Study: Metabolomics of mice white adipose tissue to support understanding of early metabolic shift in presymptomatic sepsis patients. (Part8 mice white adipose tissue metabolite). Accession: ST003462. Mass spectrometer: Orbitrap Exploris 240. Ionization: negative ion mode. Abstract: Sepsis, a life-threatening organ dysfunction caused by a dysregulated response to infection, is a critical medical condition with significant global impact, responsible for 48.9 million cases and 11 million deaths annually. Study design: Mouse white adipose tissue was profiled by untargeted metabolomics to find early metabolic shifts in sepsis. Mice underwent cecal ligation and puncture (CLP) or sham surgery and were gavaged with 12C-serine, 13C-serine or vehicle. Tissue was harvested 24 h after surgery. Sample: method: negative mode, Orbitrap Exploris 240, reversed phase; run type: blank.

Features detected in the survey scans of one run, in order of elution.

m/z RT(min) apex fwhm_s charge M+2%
431.037 5.55 1.1e5 3 - -
339.838 5.55 7.4e4 12 - -
355.076 5.55 7.2e4 4 - -
609.913 5.55 5.0e4 5 - -
306.009 5.55 5.0e4 3 - -
453.954 5.55 4.8e4 5 - -
228.960 5.55 3.9e4 5 - -
87.009 5.55 3.7e4 6 - -
254.994 5.55 3.0e4 4 - -
580.910 5.55 2.6e4 3 - -
238.858 5.56 1.1e5 4 - -
134.988 5.56 9.3e4 51 - -
240.855 5.56 7.3e4 4 - -
141.868 5.56 5.7e4 100 - -
158.847 5.56 3.8e4 10 - -
130.875 5.56 3.5e4 10 - -
172.830 5.58 9.3e4 15 - -
298.835 5.58 4.3e4 3 - -
252.830 5.58 3.8e4 23 - -
231.871 5.59 1.1e5 79 - -
285.909 5.59 4.3e4 78 - -
257.819 5.60 7.0e4 64 - -
242.887 5.61 8.0e4 48 - -
195.811 5.61 8.0e4 37 - -
255.822 5.61 7.1e4 63 - -
179.936 5.61 6.1e4 34 - -
199.805 5.61 5.9e4 22 - -
119.908 5.61 5.0e4 4 - -
179.981 5.61 3.5e4 38 - -
232.859 5.61 3.4e4 77 - -
173.876 5.61 3.3e4 35 - -
252.916 5.62 9.7e4 102 - -
165.844 5.62 7.7e4 77 - -
143.884 5.62 5.9e4 40 - -
169.907 5.62 3.7e4 28 - -
220.909 5.62 3.3e4 9 - -
159.860 5.62 2.9e4 47 - -
244.884 5.62 2.6e4 54 - -
163.897 5.62 2.6e4 6 - -
218.868 5.62 2.5e4 11 - -
246.965 5.64 4.1e4 64 - -
247.885 5.65 3.4e4 62 - -
195.913 5.65 2.8e4 75 - -
656.715 5.66 1.1e5 37 - -
212.882 5.66 4.1e4 103 - -
217.871 5.67 2.5e4 29 - -
263.866 5.69 4.0e4 31 - -
159.887 5.69 3.0e4 37 - -
495.791 5.69 2.7e4 50 - -
599.717 5.72 3.3e4 20 - -
498.785 5.73 5.4e4 28 - -
322.879 5.73 2.4e4 6 - -
496.790 5.74 4.7e4 29 - -
463.792 5.74 3.0e4 24 - -
342.825 5.74 2.4e4 37 - -
153.913 5.75 8.8e4 36 - -
512.794 5.75 3.5e4 39 - -
158.939 5.75 2.3e4 23 - -
205.936 5.75 2.3e4 4 - -
189.870 5.78 7.4e4 72 - -
654.720 5.78 2.7e4 25 - -
408.789 5.80 3.5e4 57 - -
465.787 5.81 9.3e4 29 1 -
321.872 5.81 3.6e4 96 - -
162.934 5.81 2.8e4 18 - -
420.789 5.81 2.7e4 47 - -
451.791 5.81 2.3e4 17 - -
199.899 5.82 1.1e5 57 - -
163.941 5.82 8.3e4 39 - -
157.863 5.82 4.0e4 83 - -
509.797 5.82 3.1e4 38 - -
455.758 5.82 2.5e4 49 - -
177.845 5.85 2.5e4 39 - -
228.908 5.85 2.4e4 18 - -
673.705 5.87 2.3e4 23 - -
213.873 5.88 1.0e5 84 - -
453.786 5.88 8.4e4 38 1 39
275.919 5.88 3.6e4 24 - -
227.879 5.88 3.1e4 54 - -
181.907 5.88 2.5e4 62 - -
224.921 5.88 2.3e4 35 - -
494.790 5.93 9.1e4 88 - -
611.717 5.93 4.6e4 38 - -
237.931 5.93 3.7e4 26 - -
657.717 5.93 3.3e4 26 - -
280.869 5.93 2.6e4 32 - -
646.687 5.93 2.3e4 33 - -
197.808 5.94 1.1e5 45 - -
119.908 5.94 9.4e4 3 - -
236.929 5.94 8.5e4 108 - -
102.934 5.94 6.2e4 69 - -
101.934 5.94 5.1e4 4 - -
265.890 5.94 4.8e4 24 - -
203.844 5.94 4.1e4 79 - -
500.784 5.94 3.1e4 27 - -
134.895 5.94 2.9e4 4 - -
155.909 5.94 2.7e4 18 - -
145.923 5.94 2.3e4 19 - -
199.851 5.94 2.3e4 18 - -
145.881 5.96 3.2e4 29 - -
179.842 5.96 2.7e4 26 - -
210.885 5.97 5.8e4 39 - -
217.851 5.98 2.4e4 78 - -
566.721 5.99 2.3e4 4 - -
283.856 6.00 7.8e4 68 - -
316.871 6.04 2.4e4 11 - -
257.857 6.06 3.0e4 15 - -
406.847 6.07 2.3e4 35 - -
274.960 6.09 3.2e4 58 - -
259.816 6.09 2.9e4 51 - -
218.817 6.09 2.9e4 50 - -
159.869 6.10 5.6e4 86 - -
201.124 6.12 2.6e4 5 - -
275.880 6.13 6.9e4 80 - -
262.858 6.13 3.2e4 30 - -
308.864 6.14 7.6e4 93 - -
214.880 6.14 3.7e4 63 - -
277.877 6.14 2.5e4 74 - -
171.012 6.15 3.6e4 8 - -
299.825 6.15 3.0e4 11 - -
492.795 6.15 2.5e4 44 - -
168.876 6.15 2.4e4 24 - -
226.901 6.18 5.7e4 6 - -
216.870 6.18 3.9e4 82 - -
223.840 6.18 3.8e4 47 - -
271.874 6.18 2.6e4 52 - -
248.849 6.19 2.3e4 64 - -
168.836 6.20 1.0e5 82 - -
145.051 6.20 3.0e4 6 - -
243.033 6.20 2.9e4 3 - -
267.848 6.21 5.8e4 27 - -
214.926 6.21 2.5e4 9 - -
176.909 6.21 2.4e4 32 - -
316.801 6.22 1.0e5 36 - -
136.872 6.22 4.5e4 55 - -
222.985 6.22 3.5e4 19 - -
318.798 6.24 6.5e4 77 - -
265.851 6.25 7.8e4 80 - -
297.827 6.25 7.4e4 106 - -
155.897 6.25 4.9e4 32 - -
180.879 6.26 3.8e4 12 - -
342.824 6.27 2.7e4 6 - -
185.884 6.28 5.2e4 61 - -
724.703 6.28 4.3e4 10 - -
230.874 6.28 2.4e4 46 - -
309.857 6.29 5.5e4 21 - -
282.989 6.30 1.1e5 4 - -
324.920 6.30 6.1e4 4 - -
302.913 6.30 5.6e4 6 - -
292.884 6.30 3.3e4 6 - -
295.881 6.32 5.7e4 8 - -
346.864 6.32 2.8e4 52 - -
410.812 6.32 2.8e4 39 - -
679.705 6.32 2.4e4 45 - -
165.019 6.37 5.4e4 6 - -
121.029 6.37 3.6e4 9 - -
472.761 6.37 2.7e4 57 - -
191.843 6.39 4.0e4 36 - -
261.864 6.39 3.6e4 56 - -
180.862 6.39 2.9e4 55 - -
197.852 6.39 2.4e4 43 - -
174.829 6.40 4.6e4 69 - -
88.933 6.41 2.4e4 54 - -
342.824 6.42 3.0e4 20 - -
94.917 6.42 2.6e4 13 - -
456.788 6.42 2.4e4 33 - -
165.933 6.43 2.4e4 14 - -
275.918 6.44 2.3e4 13 - -
269.975 6.48 8.4e4 3 - -
213.964 6.48 8.4e4 3 - -
305.952 6.48 3.8e4 3 - -
271.972 6.49 2.6e4 3 - -
468.817 6.49 2.4e4 12 - -
212.864 6.49 2.3e4 8 - -
124.886 6.50 2.3e4 37 - -
199.887 6.51 5.2e4 68 - -
271.166 6.51 5.1e4 3 - -
174.865 6.51 4.2e4 96 - -
178.865 6.51 2.6e4 56 - -
257.049 6.52 5.6e4 4 - -
394.817 6.52 3.3e4 100 - -
176.979 6.52 3.2e4 76 - -
278.829 6.52 2.6e4 10 - -
519.779 6.52 2.3e4 69 - -
285.853 6.54 5.7e4 33 - -
193.857 6.54 5.1e4 41 - -
269.877 6.54 4.9e4 39 - -
184.856 6.54 3.8e4 34 - -
123.878 6.55 1.1e5 84 - -
230.843 6.55 9.7e4 48 - -
185.875 6.55 7.1e4 63 - -
191.860 6.55 5.1e4 25 - -
199.851 6.55 2.6e4 23 - -
280.825 6.55 2.4e4 16 - -
93.909 6.56 3.4e4 71 - -
193.839 6.57 5.0e4 36 - -
143.865 6.57 4.1e4 51 - -
195.837 6.57 2.7e4 47 - -
530.791 6.58 2.8e4 5 - -
271.835 6.58 2.8e4 38 - -
226.966 6.58 2.5e4 22 - -
293.897 6.59 3.5e4 10 - -
218.868 6.59 3.4e4 71 - -
122.894 6.61 7.7e4 15 - -
242.852 6.61 5.7e4 97 - -
121.905 6.61 5.6e4 3 - -
134.895 6.61 5.1e4 12 - -
281.903 6.61 4.2e4 49 - -
200.851 6.61 2.8e4 13 - -
211.831 6.61 2.4e4 76 - -
169.925 6.62 1.1e5 79 - -
303.926 6.62 3.8e4 12 - -
136.902 6.63 4.4e4 45 - -
195.855 6.63 3.2e4 61 - -
280.869 6.63 2.5e4 21 - -
171.879 6.64 4.9e4 82 - -
224.909 6.64 4.0e4 35 - -
195.904 6.64 3.8e4 61 - -
657.718 6.64 2.6e4 17 - -
477.779 6.64 2.4e4 14 - -
472.760 6.64 2.3e4 5 - -
554.720 6.65 7.9e4 116 1 -
340.836 6.65 3.7e4 48 - -
509.798 6.65 3.2e4 5 - -
417.853 6.65 3.1e4 5 - -
330.827 6.65 3.0e4 110 - -
165.933 6.65 2.4e4 45 - -
154.974 6.66 5.1e4 86 - -
222.950 6.66 3.1e4 19 - -
408.789 6.66 3.1e4 30 - -
159.066 6.66 2.9e4 3 - -
205.883 6.68 3.2e4 35 - -
271.874 6.68 3.2e4 26 - -
346.864 6.68 3.2e4 8 - -
128.871 6.68 2.9e4 14 - -
331.907 6.70 5.5e4 5 - -
159.897 6.71 8.2e4 31 - -
226.900 6.71 7.3e4 94 - -
217.871 6.71 2.4e4 23 - -
252.881 6.72 2.9e4 32 - -
232.840 6.72 2.6e4 17 - -
212.864 6.72 2.4e4 30 - -
210.867 6.73 6.6e4 57 - -
341.935 6.73 5.7e4 8 - -
622.761 6.73 2.3e4 4 - -
339.807 6.74 4.8e4 69 - -
281.863 6.74 2.6e4 67 - -
121.029 6.76 6.3e4 5 - -
245.887 6.77 7.0e4 61 - -
207.012 6.77 5.8e4 3 - -
159.878 6.77 3.5e4 34 - -
220.814 6.77 2.5e4 59 - -
214.867 6.78 7.8e4 27 - -
178.880 6.78 7.0e4 84 - -
466.748 6.78 3.1e4 47 - -
175.961 6.78 2.5e4 8 - -
210.879 6.79 3.2e4 5 - -
235.858 6.80 9.8e4 61 - -
269.838 6.80 2.5e4 33 - -
133.907 6.81 1.1e5 104 - -
289.934 6.81 1.1e5 48 - -
240.872 6.81 7.9e4 83 - -
150.876 6.81 7.2e4 50 - -
114.918 6.81 5.6e4 15 - -
279.866 6.81 3.7e4 41 - -
228.908 6.81 3.2e4 52 - -
247.902 6.81 2.6e4 44 - -
410.812 6.81 2.5e4 7 - -
178.911 6.81 2.4e4 24 - -
271.065 6.82 4.9e4 3 - -
204.897 6.84 4.3e4 40 - -
265.877 6.84 4.2e4 26 - -
356.984 6.84 4.2e4 3 - -
203.074 6.84 2.7e4 9 - -
126.905 6.84 2.5e4 24 - -
331.036 6.85 5.6e4 3 - -
367.012 6.85 5.0e4 3 - -
483.792 6.85 2.6e4 12 - -
236.979 6.86 9.2e4 5 - -
328.995 6.86 7.2e4 3 - -
130.984 6.86 2.5e4 3 - -
337.890 6.87 1.1e5 3 - -
357.948 6.87 9.9e4 3 - -
291.885 6.87 9.1e4 3 - -
311.943 6.87 9.0e4 3 - -
329.953 6.87 7.3e4 3 - -
147.942 6.87 2.9e4 135 - -
466.748 6.87 2.3e4 22 - -
138.907 6.88 1.1e5 94 - -
302.912 6.88 3.0e4 22 - -
134.914 6.88 3.0e4 56 - -
586.818 6.88 2.4e4 22 - -
220.896 6.89 6.3e4 47 - -
346.864 6.89 2.6e4 12 - -
204.018 6.89 2.6e4 5 - -
289.141 6.90 1.0e5 3 - -
357.128 6.90 8.2e4 3 - -
243.135 6.90 5.5e4 3 - -
289.895 6.90 4.8e4 43 - -
178.911 6.90 3.0e4 6 - -
270.971 6.91 5.4e4 59 - -
191.855 6.91 2.6e4 79 - -
184.890 6.91 2.5e4 8 - -
466.796 6.92 2.5e4 14 - -
216.863 6.94 4.6e4 58 - -
98.939 6.94 4.1e4 22 - -
209.923 6.94 3.5e4 41 - -
505.801 6.94 3.4e4 38 - -
131.071 6.94 3.3e4 67 - -
205.883 6.94 3.2e4 21 - -
511.817 6.94 2.3e4 8 - -
189.889 6.94 2.3e4 17 - -
667.705 6.95 3.0e4 8 - -
417.852 6.95 2.6e4 13 - -
333.178 6.96 4.4e4 3 - -
384.175 6.97 8.2e4 3 - -
514.325 6.97 5.9e4 3 - -
538.748 6.97 2.4e4 3 - -
302.874 6.98 3.0e4 63 - -
175.960 6.98 2.7e4 9 - -
105.017 6.99 2.8e4 26 - -
477.779 6.99 2.7e4 21 - -
171.066 7.00 7.8e4 3 - -
199.043 7.01 7.3e4 3 - -
187.842 7.01 3.6e4 36 - -
168.875 7.01 3.0e4 47 - -
88.933 7.01 2.7e4 38 - -
606.736 7.01 2.6e4 20 - -
472.761 7.01 2.3e4 17 - -
446.906 7.02 3.2e4 8 - -
548.799 7.02 2.8e4 11 - -
124.886 7.02 2.3e4 13 - -
195.855 7.04 2.4e4 9 - -
378.845 7.04 2.3e4 12 - -
133.904 7.04 2.3e4 96 - -
243.124 7.05 4.1e4 3 - -
218.868 7.05 2.6e4 13 - -
252.830 7.05 2.4e4 14 - -
439.837 7.05 2.4e4 6 - -
224.965 7.05 2.4e4 5 - -
145.925 7.05 2.3e4 9 - -
324.007 7.06 6.4e4 3 - -
102.934 7.06 5.7e4 9 - -
334.036 7.06 5.2e4 3 - -
94.917 7.06 3.0e4 55 - -
219.951 7.07 4.6e4 10 - -
552.724 7.07 2.5e4 15 - -
187.889 7.07 2.5e4 13 - -
252.880 7.07 2.4e4 5 - -
182.989 7.08 7.9e4 8 - -
285.080 7.08 7.2e4 3 - -
256.867 7.08 3.6e4 52 - -
180.905 7.08 3.4e4 60 - -
227.902 7.08 2.9e4 26 - -
160.976 7.08 2.6e4 15 - -
498.785 7.08 2.4e4 21 - -
143.932 7.08 2.4e4 18 - -
251.938 7.08 2.3e4 23 - -
142.914 7.09 1.0e5 16 - -
158.908 7.09 8.5e4 64 - -
226.892 7.09 7.6e4 45 - -
163.897 7.09 6.5e4 19 - -
121.905 7.09 4.8e4 5 - -
212.921 7.09 2.6e4 16 - -
186.904 7.10 5.8e4 14 - -
522.776 7.10 2.5e4 10 - -
390.873 7.10 2.3e4 7 - -
261.134 7.11 8.1e4 3 - -
325.833 7.11 6.2e4 11 - -
227.093 7.11 5.7e4 3 - -
250.884 7.11 5.3e4 39 - -
266.896 7.11 2.7e4 43 - -
452.849 7.11 2.6e4 7 - -
556.720 7.13 4.1e4 11 - -
204.018 7.13 3.1e4 17 - -
747.692 7.13 2.9e4 39 - -
209.919 7.13 2.8e4 16 - -
246.965 7.13 2.7e4 7 - -
261.900 7.13 2.7e4 40 - -
224.909 7.13 2.6e4 13 - -
738.767 7.13 2.4e4 18 - -
195.874 7.14 8.4e4 42 - -
257.906 7.14 3.4e4 40 - -
213.015 7.14 3.2e4 4 - -
519.779 7.14 2.8e4 27 - -
258.864 7.14 2.6e4 5 - -
267.934 7.14 2.4e4 30 - -
206.855 7.15 4.8e4 33 - -
205.014 7.15 4.7e4 17 - -
159.893 7.15 4.3e4 21 - -
191.932 7.15 3.6e4 13 - -
172.894 7.15 3.4e4 25 - -
175.910 7.15 2.8e4 44 - -
178.904 7.16 3.6e4 65 - -
178.911 7.16 3.0e4 21 - -
297.926 7.16 2.9e4 25 - -
261.864 7.17 2.5e4 10 - -
226.979 7.18 2.6e4 3 - -
481.793 7.18 2.3e4 7 - -
288.937 7.18 2.3e4 5 - -
